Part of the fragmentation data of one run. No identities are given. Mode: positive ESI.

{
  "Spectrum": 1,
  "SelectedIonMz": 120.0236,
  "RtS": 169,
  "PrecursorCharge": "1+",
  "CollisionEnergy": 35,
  "mass_to_charge": [42.034, 56.049, 56.965, 60.986, 65.038, 74.060, 78.997, 91.054, 92.057, 97.007, 102.013, 103.914, 120.023],
  "rel_int": [2, 3, 3, 34, 4, 5, 100, 2, 3, 89, 15, 2, 28]
}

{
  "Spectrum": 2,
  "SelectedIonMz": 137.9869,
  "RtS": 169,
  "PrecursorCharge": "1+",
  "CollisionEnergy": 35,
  "mass_to_charge": [55.934, 78.949, 81.070, 92.057, 95.086, 96.960, 110.060, 114.970, 137.986],
  "rel_int": [2, 100, 4, 2, 3, 23, 2, 49, 12]
}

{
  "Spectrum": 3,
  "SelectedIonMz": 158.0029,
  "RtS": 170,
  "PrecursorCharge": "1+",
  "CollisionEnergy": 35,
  "mass_to_charge": [54.947, 55.934, 60.986, 63.002, 70.941, 78.997, 79.949, 80.945, 97.007, 106.992, 111.968, 116.966, 125.002, 139.982],
  "rel_int": [11, 6, 21, 4, 7, 100, 3, 12, 96, 56, 7, 11, 24, 4]
}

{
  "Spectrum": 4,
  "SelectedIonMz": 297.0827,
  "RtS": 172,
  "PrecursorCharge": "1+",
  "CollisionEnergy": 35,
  "mass_to_charge": [50.985, 61.010, 73.047, 75.026, 77.005, 83.085, 91.057, 212.867, 225.043, 266.998, 281.051, 283.029],
  "rel_int": [6, 9, 100, 6, 6, 6, 60, 6, 16, 24, 24, 17]
}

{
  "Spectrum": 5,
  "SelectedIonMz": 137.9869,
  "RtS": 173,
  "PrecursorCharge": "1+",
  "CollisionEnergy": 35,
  "mass_to_charge": [55.934, 78.949, 81.070, 95.085, 96.960, 114.970, 137.986],
  "rel_int": [2, 100, 7, 3, 21, 61, 13]
}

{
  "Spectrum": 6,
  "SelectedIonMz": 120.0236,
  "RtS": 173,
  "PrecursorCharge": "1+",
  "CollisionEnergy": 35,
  "mass_to_charge": [42.034, 56.049, 56.965, 60.986, 65.038, 74.060, 78.997, 92.058, 95.049, 97.007, 102.013, 103.054, 120.023],
  "rel_int": [3, 3, 2, 33, 3, 3, 100, 2, 2, 93, 15, 2, 30]
}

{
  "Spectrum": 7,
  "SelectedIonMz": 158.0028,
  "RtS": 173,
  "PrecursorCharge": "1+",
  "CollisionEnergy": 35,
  "mass_to_charge": [54.947, 55.934, 60.986, 63.002, 70.942, 78.997, 79.949, 80.945, 97.007, 98.955, 106.992, 111.968, 116.966, 125.002],
  "rel_int": [9, 5, 25, 5, 6, 100, 3, 11, 86, 4, 47, 7, 9, 19]
}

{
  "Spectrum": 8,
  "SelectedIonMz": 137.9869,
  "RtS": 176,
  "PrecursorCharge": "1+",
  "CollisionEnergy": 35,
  "mass_to_charge": [55.934, 67.054, 78.949, 81.070, 95.085, 96.960, 114.971, 137.987],
  "rel_int": [3, 3, 100, 5, 3, 18, 54, 10]
}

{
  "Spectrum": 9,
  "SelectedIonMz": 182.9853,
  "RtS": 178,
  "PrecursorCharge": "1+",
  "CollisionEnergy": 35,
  "mass_to_charge": [43.018, 56.942, 67.054, 72.937, 74.952, 80.945, 90.947, 95.085, 97.968, 113.963, 116.966, 131.974, 141.958, 159.969],
  "rel_int": [5, 89, 3, 47, 4, 5, 11, 4, 5, 100, 3, 7, 8, 3]
}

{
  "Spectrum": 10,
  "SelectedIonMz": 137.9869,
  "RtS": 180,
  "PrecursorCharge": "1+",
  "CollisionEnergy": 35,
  "mass_to_charge": [67.054, 78.949, 81.070, 96.960, 114.970, 137.986],
  "rel_int": [3, 100, 5, 20, 54, 10]
}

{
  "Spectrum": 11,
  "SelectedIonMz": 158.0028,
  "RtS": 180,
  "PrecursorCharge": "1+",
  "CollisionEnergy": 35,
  "mass_to_charge": [54.947, 55.934, 60.986, 63.002, 70.942, 78.997, 79.949, 80.945, 97.007, 98.955, 106.992, 111.968, 116.966, 125.002],
  "rel_int": [11, 5, 21, 5, 5, 100, 3, 12, 88, 4, 57, 9, 8, 22]
}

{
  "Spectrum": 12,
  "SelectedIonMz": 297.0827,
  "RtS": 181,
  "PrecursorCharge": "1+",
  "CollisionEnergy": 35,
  "mass_to_charge": [55.054, 73.047, 89.082, 91.057, 206.209, 225.043, 227.260, 266.998, 281.051, 283.030],
  "rel_int": [9, 100, 7, 59, 6, 11, 6, 27, 17, 21]
}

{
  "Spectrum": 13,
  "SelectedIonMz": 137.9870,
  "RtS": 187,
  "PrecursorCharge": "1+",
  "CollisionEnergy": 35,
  "mass_to_charge": [78.949, 81.070, 95.085, 96.960, 114.970, 137.986],
  "rel_int": [100, 5, 4, 19, 51, 11]
}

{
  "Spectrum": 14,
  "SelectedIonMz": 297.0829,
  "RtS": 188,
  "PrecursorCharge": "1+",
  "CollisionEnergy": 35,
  "mass_to_charge": [73.047, 90.940, 91.057, 103.060, 113.914, 127.010, 149.166, 225.043, 227.022, 266.999, 281.051, 283.030],
  "rel_int": [100, 7, 57, 7, 6, 7, 7, 10, 7, 26, 23, 28]
}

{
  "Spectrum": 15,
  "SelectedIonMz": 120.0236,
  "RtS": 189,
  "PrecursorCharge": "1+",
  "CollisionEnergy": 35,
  "mass_to_charge": [42.034, 56.049, 60.986, 65.038, 78.997, 92.049, 92.057, 97.007, 99.044, 102.013, 120.023],
  "rel_int": [3, 3, 30, 2, 100, 3, 3, 98, 2, 16, 29]
}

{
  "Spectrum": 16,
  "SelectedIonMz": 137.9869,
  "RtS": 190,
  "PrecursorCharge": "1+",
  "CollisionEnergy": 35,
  "mass_to_charge": [61.947, 67.054, 78.949, 81.070, 95.085, 96.960, 114.971, 137.986],
  "rel_int": [2, 2, 100, 5, 4, 21, 56, 10]
}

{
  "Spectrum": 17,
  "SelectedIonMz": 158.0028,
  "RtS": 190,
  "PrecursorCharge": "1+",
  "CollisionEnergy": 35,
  "mass_to_charge": [54.947, 55.934, 60.986, 63.002, 70.942, 78.997, 80.945, 97.007, 98.955, 106.992, 111.968, 115.970, 116.966, 125.002],
  "rel_int": [10, 4, 21, 4, 6, 100, 12, 80, 4, 51, 8, 3, 8, 21]
}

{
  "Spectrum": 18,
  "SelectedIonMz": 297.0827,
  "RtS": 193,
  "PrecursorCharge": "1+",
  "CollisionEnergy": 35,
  "mass_to_charge": [61.045, 73.047, 81.875, 88.974, 91.057, 130.094, 141.157, 164.076, 225.042, 266.998, 281.050, 283.030],
  "rel_int": [8, 100, 8, 8, 64, 8, 11, 7, 9, 26, 33, 26]
}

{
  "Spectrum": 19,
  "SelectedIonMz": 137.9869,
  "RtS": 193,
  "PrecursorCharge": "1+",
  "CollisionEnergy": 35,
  "mass_to_charge": [55.934, 78.949, 81.070, 95.085, 96.960, 114.970, 137.986],
  "rel_int": [3, 100, 5, 5, 21, 56, 12]
}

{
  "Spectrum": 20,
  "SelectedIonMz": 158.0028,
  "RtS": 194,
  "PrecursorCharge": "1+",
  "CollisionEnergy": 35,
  "mass_to_charge": [54.947, 55.934, 60.986, 63.002, 70.942, 78.997, 80.945, 95.085, 97.007, 98.955, 106.992, 111.968, 116.966, 125.002],
  "rel_int": [13, 6, 22, 5, 8, 100, 12, 4, 87, 5, 50, 8, 9, 23]
}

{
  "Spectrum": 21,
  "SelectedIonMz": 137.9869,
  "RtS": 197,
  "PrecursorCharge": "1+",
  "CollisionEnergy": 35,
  "mass_to_charge": [78.949, 81.070, 95.085, 96.960, 110.060, 114.970, 137.986],
  "rel_int": [81, 7, 3, 14, 3, 100, 12]
}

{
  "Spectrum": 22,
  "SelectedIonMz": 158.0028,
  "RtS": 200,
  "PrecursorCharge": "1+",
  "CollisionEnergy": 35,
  "mass_to_charge": [54.947, 55.934, 60.986, 63.002, 70.941, 78.997, 80.945, 97.007, 98.955, 106.992, 111.968, 116.966, 125.002, 139.982],
  "rel_int": [9, 5, 23, 5, 6, 100, 10, 83, 4, 50, 9, 8, 22, 3]
}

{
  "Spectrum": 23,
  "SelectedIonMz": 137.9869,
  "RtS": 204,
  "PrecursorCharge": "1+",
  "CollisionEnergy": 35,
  "mass_to_charge": [55.054, 55.934, 65.038, 78.949, 81.070, 95.085, 96.960, 114.970, 137.986],
  "rel_int": [2, 2, 2, 100, 5, 3, 22, 54, 7]
}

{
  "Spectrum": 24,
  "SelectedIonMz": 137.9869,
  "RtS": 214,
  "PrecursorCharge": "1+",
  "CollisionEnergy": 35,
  "mass_to_charge": [67.054, 78.949, 81.070, 95.085, 96.960, 114.970, 137.986],
  "rel_int": [2, 96, 7, 3, 17, 100, 13]
}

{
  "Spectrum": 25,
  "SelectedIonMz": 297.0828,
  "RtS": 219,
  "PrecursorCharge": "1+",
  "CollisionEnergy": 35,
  "mass_to_charge": [49.998, 61.010, 73.047, 91.057, 123.965, 125.059, 134.049, 225.043, 255.155, 265.020, 266.999, 272.757, 281.051, 283.030],
  "rel_int": [5, 7, 100, 62, 6, 7, 6, 16, 6, 9, 26, 5, 25, 15]
}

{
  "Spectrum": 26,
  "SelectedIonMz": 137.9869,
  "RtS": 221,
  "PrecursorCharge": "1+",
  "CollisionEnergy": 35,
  "mass_to_charge": [78.949, 81.070, 95.085, 96.960, 114.971, 137.987],
  "rel_int": [100, 5, 4, 20, 55, 9]
}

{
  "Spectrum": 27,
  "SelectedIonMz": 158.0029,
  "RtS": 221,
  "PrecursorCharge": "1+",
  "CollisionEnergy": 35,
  "mass_to_charge": [54.947, 55.934, 60.986, 63.002, 70.942, 78.997, 79.949, 80.945, 97.007, 98.955, 106.992, 111.968, 116.966, 125.002],
  "rel_int": [13, 4, 23, 5, 9, 100, 5, 15, 88, 5, 55, 10, 9, 19]
}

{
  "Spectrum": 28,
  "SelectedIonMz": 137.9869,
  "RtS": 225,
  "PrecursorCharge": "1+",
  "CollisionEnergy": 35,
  "mass_to_charge": [61.947, 65.038, 78.949, 81.070, 95.085, 96.960, 114.970, 137.986],
  "rel_int": [2, 2, 100, 7, 5, 20, 56, 11]
}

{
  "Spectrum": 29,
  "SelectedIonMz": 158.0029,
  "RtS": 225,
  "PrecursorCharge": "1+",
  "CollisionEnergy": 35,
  "mass_to_charge": [54.947, 55.934, 60.986, 63.002, 70.941, 78.997, 80.945, 97.007, 98.955, 106.992, 111.968, 115.970, 116.966, 125.002],
  "rel_int": [12, 3, 25, 5, 9, 100, 14, 96, 3, 55, 10, 4, 11, 24]
}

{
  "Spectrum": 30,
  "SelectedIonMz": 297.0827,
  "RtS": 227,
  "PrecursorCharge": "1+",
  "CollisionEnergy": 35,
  "mass_to_charge": [69.070, 73.047, 84.960, 91.057, 102.925, 119.022, 217.150, 225.042, 265.018, 266.999, 281.051, 283.030],
  "rel_int": [7, 100, 7, 56, 5, 7, 6, 8, 7, 28, 24, 18]
}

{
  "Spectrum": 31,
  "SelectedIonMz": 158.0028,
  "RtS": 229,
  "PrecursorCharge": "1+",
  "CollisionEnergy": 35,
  "mass_to_charge": [54.947, 55.934, 60.986, 63.002, 70.065, 70.942, 78.997, 79.949, 80.945, 97.007, 106.992, 111.968, 116.966, 125.002],
  "rel_int": [13, 6, 22, 5, 4, 8, 100, 4, 12, 90, 49, 10, 8, 24]
}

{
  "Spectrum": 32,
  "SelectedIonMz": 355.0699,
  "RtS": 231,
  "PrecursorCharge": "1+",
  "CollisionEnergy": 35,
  "mass_to_charge": [73.047, 74.046, 74.050, 74.052, 75.026, 91.057, 92.057, 92.060, 93.037, 93.054, 268.977, 269.978, 285.009, 286.010],
  "rel_int": [82, 12, 10, 2, 4, 100, 17, 11, 2, 3, 3, 7, 5, 14]
}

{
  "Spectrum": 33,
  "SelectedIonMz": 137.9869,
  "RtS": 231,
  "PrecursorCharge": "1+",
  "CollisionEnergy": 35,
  "mass_to_charge": [67.054, 78.949, 81.070, 95.085, 96.960, 114.970, 137.986],
  "rel_int": [2, 100, 6, 3, 22, 53, 11]
}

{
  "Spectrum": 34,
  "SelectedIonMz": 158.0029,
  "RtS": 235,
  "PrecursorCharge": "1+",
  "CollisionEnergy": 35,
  "mass_to_charge": [54.947, 55.934, 60.986, 63.002, 70.942, 78.997, 79.948, 80.945, 97.007, 98.955, 106.992, 111.968, 116.966, 125.002],
  "rel_int": [12, 4, 21, 5, 9, 100, 4, 13, 95, 5, 49, 11, 11, 25]
}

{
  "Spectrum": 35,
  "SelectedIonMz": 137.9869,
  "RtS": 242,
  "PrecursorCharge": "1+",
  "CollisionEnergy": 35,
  "mass_to_charge": [41.038, 65.038, 78.949, 81.070, 95.085, 96.960, 114.970, 137.986],
  "rel_int": [2, 2, 100, 8, 2, 21, 59, 11]
}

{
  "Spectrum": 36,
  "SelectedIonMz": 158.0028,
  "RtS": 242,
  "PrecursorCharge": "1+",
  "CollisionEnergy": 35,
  "mass_to_charge": [54.947, 55.934, 60.986, 63.002, 70.065, 70.941, 78.997, 80.945, 97.007, 98.955, 106.992, 111.968, 116.966, 125.002],
  "rel_int": [17, 4, 24, 4, 5, 9, 100, 13, 95, 4, 52, 11, 10, 21]
}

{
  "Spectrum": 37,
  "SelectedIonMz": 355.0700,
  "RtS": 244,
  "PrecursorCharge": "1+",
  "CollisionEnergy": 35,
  "mass_to_charge": [61.010, 62.989, 73.046, 74.046, 74.050, 75.026, 79.021, 91.057, 92.057, 92.060, 93.054, 269.977, 285.009, 286.009],
  "rel_int": [2, 3, 100, 16, 10, 3, 2, 78, 10, 10, 2, 7, 6, 16]
}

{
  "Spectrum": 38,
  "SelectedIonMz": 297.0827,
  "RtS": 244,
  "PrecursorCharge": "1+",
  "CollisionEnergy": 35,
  "mass_to_charge": [61.010, 73.046, 88.036, 91.057, 162.869, 225.042, 266.998, 281.051, 283.030],
  "rel_int": [8, 100, 5, 58, 5, 15, 21, 24, 26]
}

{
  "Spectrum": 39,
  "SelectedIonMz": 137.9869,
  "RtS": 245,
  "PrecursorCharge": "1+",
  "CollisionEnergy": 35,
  "mass_to_charge": [41.038, 65.038, 67.054, 78.949, 81.070, 95.085, 96.960, 114.970, 137.986],
  "rel_int": [2, 2, 2, 100, 8, 4, 23, 57, 13]
}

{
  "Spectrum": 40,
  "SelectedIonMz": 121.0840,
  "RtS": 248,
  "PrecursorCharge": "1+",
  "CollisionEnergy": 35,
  "mass_to_charge": [52.937, 60.986, 78.042, 78.997, 79.045, 92.057, 93.061, 95.076, 96.052, 97.007, 97.055, 105.061, 106.048, 111.038],
  "rel_int": [8, 11, 13, 7, 10, 11, 25, 12, 23, 8, 17, 100, 8, 7]
}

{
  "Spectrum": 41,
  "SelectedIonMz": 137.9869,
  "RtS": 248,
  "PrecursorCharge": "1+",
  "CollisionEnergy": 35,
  "mass_to_charge": [41.038, 67.054, 78.949, 79.054, 81.070, 95.085, 96.960, 114.970, 137.986],
  "rel_int": [2, 3, 100, 2, 7, 5, 23, 59, 10]
}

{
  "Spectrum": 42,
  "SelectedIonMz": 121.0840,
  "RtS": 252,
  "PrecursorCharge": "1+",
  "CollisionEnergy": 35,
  "mass_to_charge": [78.042, 92.057, 93.061, 94.073, 95.049, 95.076, 96.052, 97.055, 104.057, 105.061, 107.011],
  "rel_int": [7, 7, 16, 7, 7, 10, 23, 17, 9, 100, 6]
}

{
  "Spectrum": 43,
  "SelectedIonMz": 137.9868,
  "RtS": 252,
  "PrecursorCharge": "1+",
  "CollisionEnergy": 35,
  "mass_to_charge": [41.038, 61.947, 67.054, 78.949, 81.070, 92.057, 95.085, 96.960, 114.970, 137.986],
  "rel_int": [3, 3, 3, 100, 7, 2, 3, 21, 61, 13]
}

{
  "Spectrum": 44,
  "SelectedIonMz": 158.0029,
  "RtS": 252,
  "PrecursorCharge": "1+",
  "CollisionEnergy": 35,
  "mass_to_charge": [43.018, 54.947, 55.934, 60.986, 70.942, 78.997, 80.945, 97.007, 98.955, 106.992, 111.968, 115.970, 116.966, 125.002],
  "rel_int": [4, 13, 6, 21, 9, 100, 11, 86, 4, 48, 9, 5, 8, 22]
}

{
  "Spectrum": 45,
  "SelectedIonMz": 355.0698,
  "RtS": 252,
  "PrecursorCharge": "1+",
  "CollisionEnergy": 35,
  "mass_to_charge": [61.010, 73.047, 74.046, 74.050, 75.026, 75.043, 91.057, 92.057, 92.060, 93.054, 268.978, 269.978, 285.009, 286.009],
  "rel_int": [6, 100, 18, 12, 3, 3, 88, 17, 11, 3, 5, 9, 6, 18]
}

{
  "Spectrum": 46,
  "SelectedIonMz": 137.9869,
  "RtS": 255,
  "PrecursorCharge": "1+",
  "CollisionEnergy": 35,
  "mass_to_charge": [67.054, 78.949, 81.070, 82.073, 95.085, 96.960, 114.970, 137.986],
  "rel_int": [2, 100, 8, 2, 4, 19, 58, 9]
}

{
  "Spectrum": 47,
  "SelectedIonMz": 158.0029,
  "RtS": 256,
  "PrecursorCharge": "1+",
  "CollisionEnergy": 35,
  "mass_to_charge": [43.018, 54.947, 55.934, 60.986, 70.941, 78.997, 79.949, 80.945, 97.007, 98.955, 106.992, 111.968, 116.966, 125.002],
  "rel_int": [5, 14, 6, 20, 7, 100, 6, 11, 89, 4, 51, 10, 8, 20]
}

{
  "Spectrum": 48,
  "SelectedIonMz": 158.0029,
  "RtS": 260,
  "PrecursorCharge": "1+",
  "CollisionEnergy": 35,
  "mass_to_charge": [43.018, 54.947, 60.986, 70.942, 78.997, 79.949, 80.945, 97.007, 98.955, 106.992, 111.968, 115.970, 116.966, 125.002],
  "rel_int": [4, 13, 20, 7, 100, 5, 14, 84, 4, 48, 9, 4, 9, 18]
}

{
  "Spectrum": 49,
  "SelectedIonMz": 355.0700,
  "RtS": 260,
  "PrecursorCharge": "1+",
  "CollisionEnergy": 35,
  "mass_to_charge": [73.047, 74.046, 74.050, 75.026, 91.057, 92.057, 92.060, 93.036, 93.054, 269.977, 285.009, 286.009, 287.006, 351.096],
  "rel_int": [61, 9, 8, 4, 100, 13, 11, 2, 2, 3, 7, 15, 2, 2]
}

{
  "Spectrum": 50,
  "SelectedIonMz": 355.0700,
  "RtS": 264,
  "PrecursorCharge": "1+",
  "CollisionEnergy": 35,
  "mass_to_charge": [61.010, 62.989, 73.047, 74.046, 74.050, 75.026, 91.057, 92.057, 92.060, 268.978, 269.978, 285.009, 286.009, 287.007],
  "rel_int": [3, 3, 100, 15, 14, 3, 83, 14, 8, 4, 7, 8, 15, 3]
}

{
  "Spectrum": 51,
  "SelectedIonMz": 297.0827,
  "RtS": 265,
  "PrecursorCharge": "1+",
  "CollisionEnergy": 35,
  "mass_to_charge": [56.987, 73.047, 76.043, 91.057, 132.918, 225.043, 266.999, 281.051, 283.030],
  "rel_int": [6, 100, 6, 61, 6, 14, 23, 19, 20]
}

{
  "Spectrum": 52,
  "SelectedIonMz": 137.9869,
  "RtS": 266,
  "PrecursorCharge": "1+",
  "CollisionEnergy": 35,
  "mass_to_charge": [41.038, 61.947, 65.038, 67.054, 78.949, 81.069, 95.085, 96.960, 114.970, 137.986],
  "rel_int": [2, 2, 3, 2, 100, 7, 3, 22, 56, 11]
}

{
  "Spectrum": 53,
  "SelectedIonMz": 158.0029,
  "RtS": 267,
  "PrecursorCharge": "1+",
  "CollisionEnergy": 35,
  "mass_to_charge": [43.018, 54.947, 55.934, 60.986, 63.002, 70.942, 78.997, 79.949, 80.945, 97.007, 106.992, 111.968, 116.966, 125.002],
  "rel_int": [5, 14, 4, 22, 4, 10, 100, 5, 15, 86, 54, 10, 10, 24]
}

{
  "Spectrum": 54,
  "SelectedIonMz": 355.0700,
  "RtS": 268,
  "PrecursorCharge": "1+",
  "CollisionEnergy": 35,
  "mass_to_charge": [61.010, 73.047, 74.046, 74.050, 75.043, 91.057, 92.057, 92.060, 268.978, 269.978, 285.009, 286.010],
  "rel_int": [4, 100, 17, 11, 3, 77, 14, 11, 3, 6, 7, 15]
}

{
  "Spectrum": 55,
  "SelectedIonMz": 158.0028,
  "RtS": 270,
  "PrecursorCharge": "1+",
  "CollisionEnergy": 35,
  "mass_to_charge": [43.018, 54.947, 60.986, 63.002, 70.941, 78.997, 80.945, 97.007, 98.955, 106.992, 111.968, 115.970, 116.966, 125.002],
  "rel_int": [5, 15, 21, 4, 10, 100, 16, 93, 4, 52, 12, 4, 11, 22]
}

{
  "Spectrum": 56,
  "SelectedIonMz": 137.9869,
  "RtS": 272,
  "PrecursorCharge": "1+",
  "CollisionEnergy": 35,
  "mass_to_charge": [78.949, 81.070, 95.085, 96.960, 114.970, 137.986],
  "rel_int": [85, 8, 4, 15, 100, 13]
}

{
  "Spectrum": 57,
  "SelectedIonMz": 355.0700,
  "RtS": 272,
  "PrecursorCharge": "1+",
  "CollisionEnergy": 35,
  "mass_to_charge": [61.010, 73.047, 74.046, 74.050, 75.043, 91.057, 92.057, 92.060, 268.979, 269.978, 285.009, 286.009, 287.006],
  "rel_int": [4, 100, 17, 9, 3, 81, 16, 7, 3, 5, 5, 15, 2]
}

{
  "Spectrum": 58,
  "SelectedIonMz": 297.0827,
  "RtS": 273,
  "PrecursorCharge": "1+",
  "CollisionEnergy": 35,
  "mass_to_charge": [52.025, 55.054, 73.046, 81.944, 86.046, 91.057, 117.035, 155.848, 225.042, 229.001, 265.019, 266.998, 281.050, 283.030],
  "rel_int": [5, 7, 100, 6, 6, 74, 5, 5, 13, 6, 7, 25, 24, 23]
}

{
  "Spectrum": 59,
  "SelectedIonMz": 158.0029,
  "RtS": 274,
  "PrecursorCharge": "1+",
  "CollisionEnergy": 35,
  "mass_to_charge": [43.018, 54.947, 55.934, 60.986, 70.941, 72.937, 78.997, 79.949, 80.945, 97.007, 106.992, 111.968, 116.966, 125.002],
  "rel_int": [5, 15, 5, 23, 11, 5, 100, 5, 17, 87, 53, 14, 11, 24]
}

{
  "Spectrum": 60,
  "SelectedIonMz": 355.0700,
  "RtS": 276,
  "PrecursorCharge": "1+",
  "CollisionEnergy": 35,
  "mass_to_charge": [61.010, 73.047, 74.046, 74.050, 75.026, 79.021, 91.057, 92.057, 92.060, 93.036, 268.978, 269.978, 285.009, 286.009],
  "rel_int": [5, 100, 18, 11, 2, 3, 84, 16, 8, 3, 4, 7, 6, 16]
}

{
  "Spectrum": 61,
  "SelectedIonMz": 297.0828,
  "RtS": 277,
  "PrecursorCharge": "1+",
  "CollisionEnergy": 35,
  "mass_to_charge": [73.046, 75.026, 84.959, 91.057, 141.998, 159.032, 167.835, 167.843, 205.098, 225.042, 265.019, 266.999, 281.050, 283.030],
  "rel_int": [100, 5, 5, 54, 5, 5, 5, 6, 5, 13, 7, 21, 23, 17]
}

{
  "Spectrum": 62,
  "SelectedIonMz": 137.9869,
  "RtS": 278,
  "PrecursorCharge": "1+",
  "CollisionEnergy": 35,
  "mass_to_charge": [61.947, 65.038, 78.949, 81.070, 95.085, 96.960, 114.970, 137.986],
  "rel_int": [2, 2, 100, 7, 4, 22, 60, 10]
}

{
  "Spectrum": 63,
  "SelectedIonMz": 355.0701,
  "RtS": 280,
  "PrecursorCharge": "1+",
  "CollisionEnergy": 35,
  "mass_to_charge": [61.010, 73.047, 74.046, 74.050, 75.026, 75.043, 91.057, 92.057, 92.060, 268.978, 269.978, 285.009, 286.009],
  "rel_int": [4, 100, 15, 10, 4, 2, 78, 13, 7, 3, 7, 6, 10]
}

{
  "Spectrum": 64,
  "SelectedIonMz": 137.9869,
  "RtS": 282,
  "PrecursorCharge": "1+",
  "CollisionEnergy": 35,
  "mass_to_charge": [65.038, 78.949, 79.054, 81.070, 95.085, 96.960, 114.970, 137.986],
  "rel_int": [2, 100, 2, 6, 4, 21, 54, 9]
}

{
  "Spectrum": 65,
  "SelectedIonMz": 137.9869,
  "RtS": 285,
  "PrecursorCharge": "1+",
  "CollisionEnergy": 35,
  "mass_to_charge": [67.054, 78.949, 81.069, 95.085, 96.960, 114.970, 137.986],
  "rel_int": [2, 100, 5, 3, 24, 40, 10]
}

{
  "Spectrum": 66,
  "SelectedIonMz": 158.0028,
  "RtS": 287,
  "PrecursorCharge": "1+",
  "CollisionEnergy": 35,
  "mass_to_charge": [43.018, 54.947, 55.934, 60.986, 70.942, 78.997, 80.945, 97.007, 98.955, 106.992, 111.968, 115.970, 116.966, 125.002],
  "rel_int": [4, 14, 4, 19, 10, 100, 15, 84, 5, 47, 10, 4, 9, 23]
}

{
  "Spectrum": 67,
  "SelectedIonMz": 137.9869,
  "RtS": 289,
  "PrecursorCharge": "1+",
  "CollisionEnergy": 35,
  "mass_to_charge": [61.947, 67.054, 78.949, 81.070, 95.085, 96.960, 114.970, 137.986],
  "rel_int": [2, 3, 100, 7, 5, 18, 63, 9]
}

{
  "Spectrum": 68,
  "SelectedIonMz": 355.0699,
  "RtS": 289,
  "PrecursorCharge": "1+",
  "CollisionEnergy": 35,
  "mass_to_charge": [61.010, 62.989, 73.046, 74.046, 74.050, 75.026, 79.021, 91.057, 92.057, 92.060, 268.978, 269.978, 285.009, 286.010],
  "rel_int": [4, 2, 100, 16, 11, 3, 3, 77, 14, 8, 4, 8, 4, 14]
}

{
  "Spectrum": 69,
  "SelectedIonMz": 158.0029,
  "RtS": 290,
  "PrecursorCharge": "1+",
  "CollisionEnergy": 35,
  "mass_to_charge": [54.947, 55.934, 60.986, 70.941, 78.997, 79.949, 80.945, 97.007, 98.955, 106.992, 111.968, 116.966, 125.002, 139.982],
  "rel_int": [12, 6, 23, 7, 100, 5, 15, 95, 5, 57, 10, 11, 22, 4]
}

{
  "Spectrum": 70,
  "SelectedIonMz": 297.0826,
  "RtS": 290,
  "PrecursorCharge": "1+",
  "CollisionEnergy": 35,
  "mass_to_charge": [51.999, 69.070, 73.047, 78.058, 84.959, 91.057, 157.892, 164.040, 169.895, 225.042, 265.019, 266.999, 281.051, 283.030],
  "rel_int": [6, 6, 100, 6, 7, 66, 7, 6, 6, 11, 8, 27, 33, 27]
}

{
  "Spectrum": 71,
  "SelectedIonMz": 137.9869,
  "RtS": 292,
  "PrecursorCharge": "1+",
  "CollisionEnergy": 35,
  "mass_to_charge": [41.038, 61.947, 78.949, 81.070, 95.085, 96.960, 114.970, 137.986],
  "rel_int": [2, 2, 100, 6, 4, 22, 49, 11]
}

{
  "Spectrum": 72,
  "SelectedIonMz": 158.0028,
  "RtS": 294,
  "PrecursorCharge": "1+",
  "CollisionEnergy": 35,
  "mass_to_charge": [54.947, 55.934, 60.986, 70.941, 78.997, 79.949, 80.945, 88.952, 97.007, 106.992, 111.968, 115.970, 116.966, 125.002],
  "rel_int": [5, 2, 9, 5, 39, 2, 8, 2, 100, 23, 4, 4, 8, 25]
}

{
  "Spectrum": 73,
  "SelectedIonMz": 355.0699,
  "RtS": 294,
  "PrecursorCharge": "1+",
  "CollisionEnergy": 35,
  "mass_to_charge": [61.010, 73.047, 74.046, 74.050, 75.026, 75.043, 91.057, 92.057, 92.060, 268.979, 269.978, 285.009, 286.009, 287.006],
  "rel_int": [3, 100, 18, 12, 4, 3, 76, 15, 11, 5, 6, 7, 14, 2]
}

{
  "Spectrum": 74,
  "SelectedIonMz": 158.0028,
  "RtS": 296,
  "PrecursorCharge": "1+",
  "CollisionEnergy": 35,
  "mass_to_charge": [54.947, 55.934, 60.986, 70.942, 78.997, 80.945, 97.007, 106.992, 111.968, 115.969, 116.966, 125.002],
  "rel_int": [6, 3, 8, 5, 43, 8, 100, 24, 4, 2, 9, 25]
}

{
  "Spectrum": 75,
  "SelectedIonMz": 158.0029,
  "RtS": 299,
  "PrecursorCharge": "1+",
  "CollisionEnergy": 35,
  "mass_to_charge": [54.947, 55.934, 58.065, 60.986, 70.941, 72.937, 78.997, 80.945, 97.007, 106.992, 111.968, 116.966, 125.002, 139.982],
  "rel_int": [4, 3, 2, 16, 4, 2, 68, 11, 100, 34, 5, 6, 26, 2]
}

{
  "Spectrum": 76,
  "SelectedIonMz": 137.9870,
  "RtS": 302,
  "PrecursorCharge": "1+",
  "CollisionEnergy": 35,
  "mass_to_charge": [55.934, 61.947, 78.949, 81.070, 95.085, 96.960, 114.970, 137.986],
  "rel_int": [3, 2, 100, 4, 3, 18, 50, 10]
}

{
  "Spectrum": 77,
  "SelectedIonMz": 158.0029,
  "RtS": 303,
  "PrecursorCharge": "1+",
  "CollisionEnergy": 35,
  "mass_to_charge": [54.947, 55.934, 60.986, 70.941, 78.997, 80.945, 97.007, 106.992, 111.968, 116.966, 125.002],
  "rel_int": [2, 3, 9, 4, 46, 6, 100, 22, 3, 8, 26]
}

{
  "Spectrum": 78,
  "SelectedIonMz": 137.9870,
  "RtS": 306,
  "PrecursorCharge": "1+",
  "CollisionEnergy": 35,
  "mass_to_charge": [55.934, 78.949, 81.070, 95.085, 96.960, 114.970, 137.986],
  "rel_int": [4, 100, 3, 2, 21, 34, 9]
}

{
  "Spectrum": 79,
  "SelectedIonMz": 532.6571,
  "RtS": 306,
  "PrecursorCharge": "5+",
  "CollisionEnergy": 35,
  "mass_to_charge": [110.071, 181.061, 217.082, 245.077, 532.657, 586.793, 587.044, 587.294, 587.545, 604.553, 604.803, 605.053, 605.304, 691.357],
  "rel_int": [15, 13, 43, 36, 36, 31, 45, 32, 12, 76, 100, 83, 31, 12]
}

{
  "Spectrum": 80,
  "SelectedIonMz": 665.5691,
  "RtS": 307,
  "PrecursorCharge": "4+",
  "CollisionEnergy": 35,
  "mass_to_charge": [110.071, 149.594, 149.604, 149.614, 149.624, 149.633, 217.081, 245.076, 665.569, 782.054, 782.389, 782.723, 805.732, 806.068],
  "rel_int": [10, 10, 20, 28, 19, 10, 26, 22, 100, 10, 20, 18, 11, 11]
}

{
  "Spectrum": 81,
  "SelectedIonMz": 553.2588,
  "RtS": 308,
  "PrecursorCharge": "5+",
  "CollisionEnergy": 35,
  "mass_to_charge": [110.071, 149.599, 149.609, 149.619, 149.628, 175.089, 553.258, 640.801, 641.053, 641.303, 658.561, 659.061, 749.032, 749.366],
  "rel_int": [20, 20, 31, 38, 20, 28, 100, 35, 36, 43, 27, 26, 20, 24]
}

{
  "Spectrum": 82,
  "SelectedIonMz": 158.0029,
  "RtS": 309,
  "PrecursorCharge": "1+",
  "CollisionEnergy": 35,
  "mass_to_charge": [54.947, 55.934, 56.965, 60.986, 63.002, 70.942, 75.935, 78.997, 80.945, 97.007, 106.992, 116.966, 125.002, 139.982],
  "rel_int": [2, 4, 2, 21, 3, 3, 2, 100, 10, 94, 55, 5, 22, 3]
}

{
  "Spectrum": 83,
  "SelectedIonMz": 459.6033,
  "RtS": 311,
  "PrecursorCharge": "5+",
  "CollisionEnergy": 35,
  "mass_to_charge": [110.071, 217.082, 245.077, 447.154, 456.001, 456.201, 456.402, 459.603, 501.906, 573.931, 592.938, 593.273, 593.606, 616.617],
  "rel_int": [97, 41, 39, 39, 67, 61, 48, 60, 39, 45, 100, 73, 42, 42]
}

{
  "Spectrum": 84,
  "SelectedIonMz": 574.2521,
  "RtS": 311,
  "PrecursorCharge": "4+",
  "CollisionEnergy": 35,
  "mass_to_charge": [110.071, 175.090, 203.085, 217.082, 245.077, 574.252, 593.272, 616.951, 697.973, 698.307, 698.641, 721.653, 721.986, 722.320],
  "rel_int": [17, 25, 14, 16, 15, 100, 15, 17, 40, 44, 32, 26, 26, 18]
}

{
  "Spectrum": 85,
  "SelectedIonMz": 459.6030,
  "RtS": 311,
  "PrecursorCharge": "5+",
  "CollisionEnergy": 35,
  "mass_to_charge": [110.071, 175.090, 217.082, 447.154, 456.000, 456.201, 456.401, 459.602, 501.906, 592.938, 593.272, 593.606, 616.616, 616.950],
  "rel_int": [90, 44, 44, 43, 45, 97, 55, 42, 39, 100, 77, 41, 49, 52]
}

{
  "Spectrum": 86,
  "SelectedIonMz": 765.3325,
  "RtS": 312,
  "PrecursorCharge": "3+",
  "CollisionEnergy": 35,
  "mass_to_charge": [110.071, 149.596, 149.606, 149.616, 149.626, 175.089, 245.076, 659.321, 765.332, 888.903, 889.403, 924.423, 924.921, 1046.956],
  "rel_int": [6, 4, 8, 10, 6, 8, 4, 4, 100, 7, 4, 5, 5, 5]
}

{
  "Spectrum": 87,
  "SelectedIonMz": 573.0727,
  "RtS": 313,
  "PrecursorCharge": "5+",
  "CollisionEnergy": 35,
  "mass_to_charge": [110.071, 175.090, 217.082, 573.073, 665.569, 665.820, 666.071, 683.329, 683.579, 683.830, 782.054, 782.388, 782.722, 806.067],
  "rel_int": [13, 18, 14, 100, 22, 33, 31, 16, 20, 20, 16, 19, 16, 15]
}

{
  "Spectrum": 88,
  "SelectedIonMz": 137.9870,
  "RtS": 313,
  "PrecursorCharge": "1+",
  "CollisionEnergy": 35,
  "mass_to_charge": [55.934, 67.054, 78.949, 81.069, 95.085, 96.960, 110.060, 114.970, 137.986],
  "rel_int": [5, 2, 100, 4, 3, 24, 3, 67, 14]
}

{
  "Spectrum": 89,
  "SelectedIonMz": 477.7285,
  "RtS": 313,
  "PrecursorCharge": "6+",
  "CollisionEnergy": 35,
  "mass_to_charge": [110.071, 447.153, 474.726, 474.893, 475.060, 475.227, 477.727, 550.779, 551.029, 572.536, 572.787, 586.792, 587.042, 587.293],
  "rel_int": [50, 39, 85, 95, 100, 48, 48, 35, 39, 43, 41, 79, 70, 73]
}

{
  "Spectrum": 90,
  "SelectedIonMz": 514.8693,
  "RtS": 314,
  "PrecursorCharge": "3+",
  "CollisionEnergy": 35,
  "mass_to_charge": [102.055, 110.071, 181.061, 199.071, 217.082, 245.077, 316.114, 514.869, 614.247, 614.748, 615.249, 649.765, 650.266, 650.768],
  "rel_int": [12, 44, 24, 14, 75, 62, 9, 19, 50, 29, 9, 100, 71, 20]
}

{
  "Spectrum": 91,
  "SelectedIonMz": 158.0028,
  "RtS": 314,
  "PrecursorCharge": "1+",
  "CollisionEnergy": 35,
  "mass_to_charge": [54.947, 55.934, 60.986, 63.002, 70.065, 75.935, 78.997, 80.945, 97.007, 98.955, 106.992, 111.968, 116.966, 125.002],
  "rel_int": [3, 3, 23, 3, 3, 4, 100, 8, 92, 2, 55, 2, 6, 23]
}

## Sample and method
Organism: Homo sapiens
MS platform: Thermo Orbitrap Fusion Lumos Tribrid
Treatment: CD19 CAR T cell therapy
Method: reversed-phase positive
Material: bone marrow serum
Clinical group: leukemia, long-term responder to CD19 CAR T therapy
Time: day 28 after CAR T infusion
Run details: sample source: Bone marrow serum
Project: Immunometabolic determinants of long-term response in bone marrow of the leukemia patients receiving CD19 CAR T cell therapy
